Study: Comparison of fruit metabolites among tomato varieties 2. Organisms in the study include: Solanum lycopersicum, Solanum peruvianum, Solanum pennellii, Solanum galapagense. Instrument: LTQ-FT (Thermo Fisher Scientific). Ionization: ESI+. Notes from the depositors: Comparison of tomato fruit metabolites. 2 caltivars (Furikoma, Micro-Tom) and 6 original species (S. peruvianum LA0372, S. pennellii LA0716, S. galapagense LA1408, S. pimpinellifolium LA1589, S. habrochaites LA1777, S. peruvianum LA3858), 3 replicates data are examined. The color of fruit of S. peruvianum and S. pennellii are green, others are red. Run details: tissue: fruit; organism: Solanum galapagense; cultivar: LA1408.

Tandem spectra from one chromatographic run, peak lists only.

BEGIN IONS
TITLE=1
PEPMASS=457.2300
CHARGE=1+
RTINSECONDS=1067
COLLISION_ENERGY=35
213.1344 100
439.1787 91
295.0655 72
358.1400 35
448.6777 34
345.6523 30
305.7653 28
411.2799 26
244.9796 25
379.4517 25
175.1758 24
229.1676 23
259.9082 21
409.2167 19
356.2318 19
217.2782 18
413.3038 18
283.9237 18
276.0978 18
247.1114 17
337.1305 16
239.9639 15
336.1671 15
318.1586 13
163.2039 12
149.0577 12
261.1035 10
359.1484 9
406.3012 9
355.1493 8
325.3430 7
415.1830 7
397.3709 7
367.7296 6
324.3430 6
342.3583 6
END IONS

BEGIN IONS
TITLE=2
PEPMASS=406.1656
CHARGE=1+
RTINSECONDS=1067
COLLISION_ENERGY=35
259.1331 100
388.1031 14
277.0374 7
313.2116 3
285.0710 2
331.1381 2
308.0949 2
156.1579 1
179.1182 1
END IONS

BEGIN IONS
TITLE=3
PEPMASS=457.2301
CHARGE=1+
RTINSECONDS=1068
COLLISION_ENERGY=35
439.2359 100
295.1321 59
213.1227 56
374.7025 22
244.9746 22
400.8012 20
409.2298 19
342.1000 17
411.1967 17
366.8030 15
435.0307 15
440.3206 14
242.9918 14
336.1417 14
227.1019 13
369.0862 11
191.1553 10
345.1396 10
209.1555 9
216.2600 9
427.1532 8
196.0592 7
198.1600 6
245.8892 6
327.3529 6
261.1934 5
275.2756 5
414.3511 5
219.2735 5
163.1000 4
277.2516 4
350.9349 4
159.1870 3
422.3785 3
292.3665 3
162.1322 2
END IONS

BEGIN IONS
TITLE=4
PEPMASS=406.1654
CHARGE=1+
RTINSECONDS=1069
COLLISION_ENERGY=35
259.1583 100
388.1035 12
277.0683 8
313.0634 3
285.0755 2
308.1794 2
179.1145 1
331.2203 1
END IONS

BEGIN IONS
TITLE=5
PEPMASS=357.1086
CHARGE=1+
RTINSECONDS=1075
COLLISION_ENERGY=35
163.0688 100
165.0998 67
164.1021 49
145.0507 4
283.3271 4
339.1817 2
146.0223 2
147.0237 2
212.1527 1
END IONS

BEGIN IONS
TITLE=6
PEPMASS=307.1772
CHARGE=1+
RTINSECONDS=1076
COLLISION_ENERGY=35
290.1893 100
114.1083 14
177.1358 13
247.1527 12
115.1190 10
265.1977 5
248.1373 4
157.1540 2
END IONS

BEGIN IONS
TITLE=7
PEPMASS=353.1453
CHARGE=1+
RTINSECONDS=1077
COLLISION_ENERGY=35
279.2146 100
336.3233 35
201.1224 33
307.9009 33
208.1533 23
251.0202 20
159.1143 9
256.0593 9
247.0796 8
313.2056 7
317.3348 6
287.0067 6
322.2045 5
208.7951 5
163.1315 5
337.9697 3
321.0506 3
233.1317 3
309.2117 3
223.2344 2
155.1812 2
275.1246 2
320.1576 2
113.0953 1
263.2100 1
END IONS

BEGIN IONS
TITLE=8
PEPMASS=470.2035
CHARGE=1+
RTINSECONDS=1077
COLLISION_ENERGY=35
308.1581 100
147.0661 73
309.1229 9
291.1690 6
424.2481 3
231.0389 1
165.1216 1
262.1617 1
END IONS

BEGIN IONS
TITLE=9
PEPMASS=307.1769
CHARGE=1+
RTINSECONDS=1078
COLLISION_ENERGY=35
290.1237 100
114.1432 15
177.0744 15
247.1967 10
248.2443 6
265.1851 5
157.0833 2
END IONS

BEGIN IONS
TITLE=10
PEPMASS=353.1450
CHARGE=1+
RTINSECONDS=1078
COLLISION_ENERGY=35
335.3277 100
129.1611 73
307.8231 56
336.4157 55
281.2646 28
208.2033 27
332.1477 24
338.3245 23
228.2433 13
148.9787 12
285.8478 11
192.1801 11
270.2966 11
201.1796 11
322.0888 11
207.0497 9
343.7679 8
202.9532 6
247.1194 5
131.1663 4
182.0013 3
255.0611 3
308.7355 2
END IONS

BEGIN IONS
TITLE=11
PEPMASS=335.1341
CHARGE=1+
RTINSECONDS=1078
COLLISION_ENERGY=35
159.0916 100
215.0493 44
201.1146 36
299.1377 27
317.1456 22
197.0289 14
187.1460 10
141.0430 10
242.9967 9
169.0399 8
233.1373 8
97.0810 5
171.1228 3
271.1615 3
131.0893 2
113.0480 2
219.0850 2
123.0734 2
205.0753 2
289.1140 2
167.1216 1
END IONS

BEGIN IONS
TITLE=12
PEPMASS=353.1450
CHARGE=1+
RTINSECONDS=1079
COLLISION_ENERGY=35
279.2435 100
335.3577 72
308.1024 16
224.7901 10
323.0639 9
180.1432 9
245.3100 8
164.0918 8
231.8822 7
112.1377 6
281.2047 6
208.9635 6
325.3880 4
177.0341 3
309.0049 3
307.1181 3
328.9452 2
247.0930 2
276.2548 2
285.2122 2
278.3446 2
338.1892 2
END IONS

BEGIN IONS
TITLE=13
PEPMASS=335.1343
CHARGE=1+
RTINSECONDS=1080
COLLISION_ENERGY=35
159.1248 100
215.0349 46
201.1651 36
299.1271 28
317.2183 20
197.0995 14
187.1498 12
169.1205 9
233.1812 9
243.1054 7
141.0254 7
97.1063 4
171.0853 4
271.0664 3
113.1469 2
219.1284 2
131.0504 2
289.0571 1
205.0326 1
281.1760 1
176.9290 1
END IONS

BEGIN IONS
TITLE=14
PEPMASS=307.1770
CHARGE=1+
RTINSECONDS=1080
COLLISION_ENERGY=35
290.1707 100
114.1373 16
247.1917 13
177.1148 13
115.1334 9
265.2190 6
248.1965 6
END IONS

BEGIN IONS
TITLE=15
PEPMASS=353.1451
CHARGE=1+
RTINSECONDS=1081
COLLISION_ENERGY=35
279.2587 100
129.1162 39
335.1267 30
208.2528 19
321.2283 14
336.3411 13
344.1889 10
307.8875 9
296.3632 5
329.2824 4
311.1987 4
237.2685 4
325.2811 3
278.2534 3
201.1051 2
197.2287 2
293.2967 2
204.1058 2
320.0653 2
339.2355 1
200.1956 1
END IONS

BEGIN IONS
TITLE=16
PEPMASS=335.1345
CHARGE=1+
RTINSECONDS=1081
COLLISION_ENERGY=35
159.1998 100
215.0005 45
201.1526 32
299.0577 25
317.0995 24
197.1069 15
187.0745 12
243.1305 10
169.1139 10
233.0890 10
140.9923 8
97.0973 5
103.1129 3
171.1790 3
113.1448 2
271.2193 2
219.1479 2
131.0098 1
179.0776 1
289.0286 1
END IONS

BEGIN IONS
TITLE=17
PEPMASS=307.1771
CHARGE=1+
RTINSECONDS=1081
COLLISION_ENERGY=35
290.1626 100
114.1513 16
177.0796 13
247.2052 11
115.1469 9
248.2651 6
265.1732 5
277.2322 2
279.9880 1
END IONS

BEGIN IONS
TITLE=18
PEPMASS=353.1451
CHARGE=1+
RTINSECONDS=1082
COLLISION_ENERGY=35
336.3378 100
335.2867 85
112.1033 72
343.8643 66
163.1505 38
308.1580 17
217.1308 16
325.2653 14
289.2361 12
321.1963 10
217.8558 10
328.8903 9
277.3093 8
296.1021 8
293.0767 7
334.2374 7
226.0688 6
333.2650 5
138.9733 5
271.0560 4
203.0209 4
END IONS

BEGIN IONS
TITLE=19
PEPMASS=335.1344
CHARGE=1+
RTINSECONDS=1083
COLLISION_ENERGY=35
159.0965 100
215.1060 44
201.1048 32
299.1562 24
317.0570 19
187.1866 13
197.0223 12
233.1620 9
169.0031 9
141.0839 8
243.0709 8
97.1297 4
171.0215 4
271.0519 2
219.0226 2
179.0226 2
131.0640 2
113.0982 1
176.9276 1
END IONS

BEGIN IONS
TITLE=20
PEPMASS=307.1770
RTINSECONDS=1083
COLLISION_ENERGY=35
290.1498 100
114.1499 16
177.1717 12
247.2126 11
115.1089 9
248.2461 6
265.1609 4
280.0892 4
244.0441 3
157.1827 2
277.1071 1
202.1072 1
265.9971 1
273.1931 1
END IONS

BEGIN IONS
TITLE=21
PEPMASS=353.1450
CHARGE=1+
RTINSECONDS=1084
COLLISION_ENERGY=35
279.3359 100
129.1555 37
208.1195 24
207.2203 10
308.1670 9
334.8019 8
343.6903 5
147.1351 5
344.8217 4
288.3306 3
309.1711 3
294.8293 3
251.1924 3
225.1777 3
281.1900 2
338.2828 2
326.1729 2
162.9999 2
230.1489 1
147.9467 1
305.9635 1
210.0217 1
219.0209 1
293.0596 1
226.2439 1
END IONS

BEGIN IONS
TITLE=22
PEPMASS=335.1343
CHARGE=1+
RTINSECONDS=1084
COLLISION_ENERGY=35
159.0960 100
215.0382 45
201.0951 35
299.0627 26
317.0877 20
197.0455 15
187.1156 12
169.1550 10
243.1132 9
141.0850 8
233.0854 8
97.0984 4
103.1301 4
171.0635 2
271.0383 2
219.0256 2
289.0928 2
131.1154 2
113.0855 2
179.0722 1
151.1336 1
205.0997 1
END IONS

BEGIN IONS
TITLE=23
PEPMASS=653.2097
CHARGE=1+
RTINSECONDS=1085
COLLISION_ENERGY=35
609.3021 100
473.3135 31
634.7703 22
571.9051 21
607.1524 21
491.3230 17
598.3718 16
585.7418 10
261.2445 9
437.0299 8
593.4701 8
588.9254 8
244.1317 8
273.2448 7
219.0786 6
621.2300 6
328.2914 6
535.1256 6
487.2451 5
472.1976 5
592.0167 5
626.2561 4
475.2244 4
520.9846 4
409.1672 4
440.2711 4
308.8234 4
412.3390 4
403.2333 4
538.1149 4
260.2350 4
249.2006 3
625.3971 3
635.5021 3
489.5911 3
641.2527 3
END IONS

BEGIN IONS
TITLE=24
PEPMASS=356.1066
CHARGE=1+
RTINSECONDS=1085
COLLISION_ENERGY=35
164.1170 100
163.0481 69
311.0648 10
274.1661 10
181.0957 6
284.1743 6
338.2686 5
307.9633 4
268.3070 3
236.2142 3
147.0069 2
312.1339 2
346.8421 2
139.0752 2
175.1781 2
226.9801 2
328.2958 1
232.1653 1
END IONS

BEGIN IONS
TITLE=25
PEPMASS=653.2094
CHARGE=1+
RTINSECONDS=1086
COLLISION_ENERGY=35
609.2151 100
606.6447 11
567.2193 10
538.0266 9
472.3664 9
607.4590 9
521.0783 8
473.3244 7
600.9161 6
413.4529 6
490.3862 6
489.0411 6
635.2697 6
549.3171 5
405.1989 5
532.6704 4
520.2833 4
644.1972 4
491.3525 4
436.9225 4
412.4122 4
522.8146 4
444.1361 4
487.2585 3
519.1129 3
495.6959 3
533.4269 3
571.9496 3
592.4741 3
568.2809 3
371.1956 3
624.8502 3
576.5458 3
591.4081 2
633.0332 2
236.2990 2
END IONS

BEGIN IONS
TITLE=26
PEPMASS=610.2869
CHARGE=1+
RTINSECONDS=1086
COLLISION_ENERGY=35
398.2587 100
449.2948 89
448.2620 55
397.2410 48
578.2338 34
592.2779 18
195.0448 16
366.2686 14
437.1726 12
369.1935 9
365.2030 9
236.2323 8
436.1888 8
368.1345 8
196.0819 6
593.3204 5
237.0833 4
349.2916 3
337.2555 3
174.1536 3
224.2104 2
413.4820 2
577.1276 2
561.4189 2
435.1987 2
399.3069 2
381.3706 2
581.2601 1
563.1566 1
192.1884 1
268.3062 1
591.6312 1
367.1966 1
348.2045 1
405.1679 1
END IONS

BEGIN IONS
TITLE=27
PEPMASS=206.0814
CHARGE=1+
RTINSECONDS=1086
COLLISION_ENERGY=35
197.0874 100
147.1757 74
178.1921 51
191.1330 35
188.0762 29
160.1344 28
169.0325 18
168.0441 13
145.8499 12
106.9549 9
178.9423 7
164.9452 7
161.1161 6
163.0558 5
180.1904 3
149.0905 3
END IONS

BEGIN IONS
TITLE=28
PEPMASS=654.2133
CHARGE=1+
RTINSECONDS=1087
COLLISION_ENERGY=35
610.2676 100
474.0767 27
635.9800 16
629.0257 15
442.2313 12
608.2703 11
477.7656 9
437.7907 9
522.2351 8
615.6918 7
622.4043 7
609.2322 7
487.2547 7
620.8232 6
545.3564 6
588.0093 6
572.6799 6
413.4417 5
412.3384 5
492.3625 4
621.7711 4
555.8185 4
624.3733 4
568.5998 4
538.1038 4
607.0858 3
594.4272 3
296.1273 3
347.2625 3
406.2065 3
326.8497 3
394.1706 3
427.4006 2
434.4113 2
248.2172 2
539.2864 2
END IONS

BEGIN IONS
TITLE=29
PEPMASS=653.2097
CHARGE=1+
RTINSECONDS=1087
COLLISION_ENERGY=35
609.3350 100
472.4059 14
473.3683 11
567.1847 8
521.2664 5
607.3686 5
635.2575 5
592.4476 4
413.4828 4
412.3276 3
605.3679 3
538.1107 3
585.9094 3
588.0289 3
510.2571 2
593.4131 2
489.1605 2
440.1199 2
461.8143 2
533.1637 2
444.3990 1
572.3292 1
615.7120 1
554.7520 1
544.3215 1
408.3199 1
410.3676 1
443.0227 1
491.0423 1
315.3774 1
END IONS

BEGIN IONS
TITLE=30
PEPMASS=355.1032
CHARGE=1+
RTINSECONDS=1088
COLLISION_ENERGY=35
163.0228 100
145.1478 4
281.2964 2
END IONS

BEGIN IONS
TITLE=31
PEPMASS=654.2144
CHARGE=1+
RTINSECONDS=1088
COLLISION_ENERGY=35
610.3232 100
473.0278 21
473.8732 16
539.3393 13
492.2126 11
489.8007 8
636.3676 8
608.3658 7
573.6533 6
641.6570 6
572.7114 6
498.3806 5
618.2812 5
444.2937 5
624.2827 5
563.9465 5
456.8824 5
413.4200 5
593.4801 5
522.4608 4
609.7040 4
517.1525 4
389.0955 4
353.2299 3
407.1988 3
626.4551 3
568.3251 3
388.4786 3
392.4785 3
491.0632 3
554.3184 3
536.3170 3
405.0532 3
556.3108 2
436.6931 2
317.0473 2
END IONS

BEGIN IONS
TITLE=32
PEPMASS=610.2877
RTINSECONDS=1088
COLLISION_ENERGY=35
398.3574 100
449.2261 96
448.2466 62
397.2614 48
578.2250 42
592.2171 22
195.0812 14
437.2514 12
366.2059 11
369.2045 9
365.3503 8
436.1907 7
236.1958 7
196.1440 6
368.1833 5
434.2307 3
237.1980 3
414.3117 3
174.2198 3
435.1540 2
561.2652 2
574.3887 2
593.1932 2
336.3211 2
450.3682 2
349.3611 2
337.3082 2
367.1503 2
192.2466 2
405.2703 2
224.1225 2
380.1623 1
355.2543 1
225.2656 1
581.0437 1
308.1577 1
END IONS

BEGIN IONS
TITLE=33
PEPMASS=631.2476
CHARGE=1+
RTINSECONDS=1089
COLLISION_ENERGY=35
454.9769 100
613.2982 47
469.1971 37
616.9075 16
587.1973 15
543.1027 14
482.0793 14
550.3541 14
327.9922 12
230.0928 12
534.7225 11
466.5522 11
498.1120 10
615.3177 10
599.2693 10
450.1826 8
622.0594 8
585.6532 8
343.8840 8
536.7380 8
425.1146 8
549.6049 8
484.0283 8
218.0552 8
568.9073 7
305.2733 7
556.2591 7
443.2871 7
393.1956 6
571.2704 6
551.7178 6
405.8925 6
303.3226 6
321.1167 6
494.3276 6
445.0172 5
END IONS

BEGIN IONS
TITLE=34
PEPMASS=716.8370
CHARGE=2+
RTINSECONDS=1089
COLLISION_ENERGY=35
816.7205 100
673.1906 29
811.6211 27
844.7628 25
553.3817 22
817.7061 18
602.5439 17
627.1631 17
502.2502 17
950.4235 14
698.3261 13
905.0121 12
773.6338 10
676.6246 10
669.2032 9
845.3949 9
699.0184 9
431.2791 9
286.4925 9
1019.0190 9
691.4681 9
359.4738 9
616.9487 8
674.1454 8
659.3473 8
861.0482 8
543.3148 7
303.2682 7
488.5101 7
1152.6914 7
312.4636 7
367.1727 7
402.7993 7
653.3929 6
596.2386 6
471.9439 6
END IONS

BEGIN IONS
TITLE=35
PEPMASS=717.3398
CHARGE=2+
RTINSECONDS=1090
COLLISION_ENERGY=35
699.1793 100
676.4747 69
699.8183 45
555.1292 43
1009.8171 40
593.9598 39
700.4537 33
816.8026 32
422.3120 31
1098.0693 28
863.9906 28
1008.8830 27
424.4066 27
642.4271 25
955.5302 22
694.4470 21
653.7410 20
1200.7307 20
701.9831 20
813.7770 19
899.0183 18
708.1702 17
744.9257 17
440.3510 16
505.3043 16
564.2238 14
330.9848 14
561.0702 13
667.7543 13
814.7593 12
230.1054 12
425.3146 11
314.9202 10
488.4959 9
829.5273 9
536.4633 9
END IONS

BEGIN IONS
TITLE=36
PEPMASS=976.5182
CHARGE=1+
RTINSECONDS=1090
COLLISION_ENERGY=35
634.3708 100
616.4316 14
574.4835 6
652.4050 3
605.2418 2
916.4489 2
573.6669 1
END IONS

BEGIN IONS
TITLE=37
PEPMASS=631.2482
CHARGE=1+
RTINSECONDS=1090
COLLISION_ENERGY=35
613.1102 100
455.1140 82
532.0074 69
537.0020 69
587.1402 59
583.1283 56
390.0143 53
606.3072 48
621.8348 46
528.2079 39
567.2968 38
541.4799 38
352.3497 38
600.6307 38
390.8848 37
576.7142 32
586.2280 32
468.1464 30
571.3685 29
373.0482 28
568.4008 27
484.0304 27
614.4833 26
477.4058 25
469.0686 23
557.2631 19
549.4088 18
617.5706 18
458.2989 17
409.0244 16
415.1946 16
376.2517 16
178.8275 15
582.3498 15
494.0637 15
363.4193 15
END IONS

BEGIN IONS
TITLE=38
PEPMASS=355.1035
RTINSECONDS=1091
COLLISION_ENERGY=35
163.0663 100
145.0365 3
END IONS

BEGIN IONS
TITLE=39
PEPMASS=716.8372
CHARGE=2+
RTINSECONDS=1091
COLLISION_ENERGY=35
817.2070 100
672.7680 60
699.4008 41
698.2155 41
440.2925 38
669.6528 35
1130.8020 34
1012.6479 33
816.4533 32
919.7300 27
606.0918 25
822.8874 25
503.4269 23
658.5214 23
943.5601 22
634.3227 22
813.2594 21
552.1656 21
1009.4106 19
298.7733 18
860.8230 18
915.3980 16
423.4983 16
1044.3972 15
644.1608 15
599.9589 14
911.7146 14
803.8612 14
253.1465 13
490.0475 12
570.9217 12
662.2950 11
845.1766 11
476.3069 11
505.2661 10
678.0190 10
END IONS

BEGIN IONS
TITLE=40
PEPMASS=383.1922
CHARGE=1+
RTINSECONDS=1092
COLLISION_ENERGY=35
315.0815 100
374.2072 98
314.1291 50
365.1780 27
352.2087 22
351.3884 18
369.1748 17
251.0687 15
360.3205 8
293.1539 8
182.1958 7
337.0151 7
247.1469 6
165.1596 6
147.1830 4
299.3443 4
366.1764 4
370.2179 4
340.2260 3
347.2698 3
317.8752 3
361.3519 3
329.3098 2
209.0179 2
339.2574 2
222.2246 2
220.9522 2
344.8640 2
375.2668 2
295.1309 2
311.3528 2
219.1008 2
259.3137 2
302.1770 2
348.3669 2
296.1363 2
END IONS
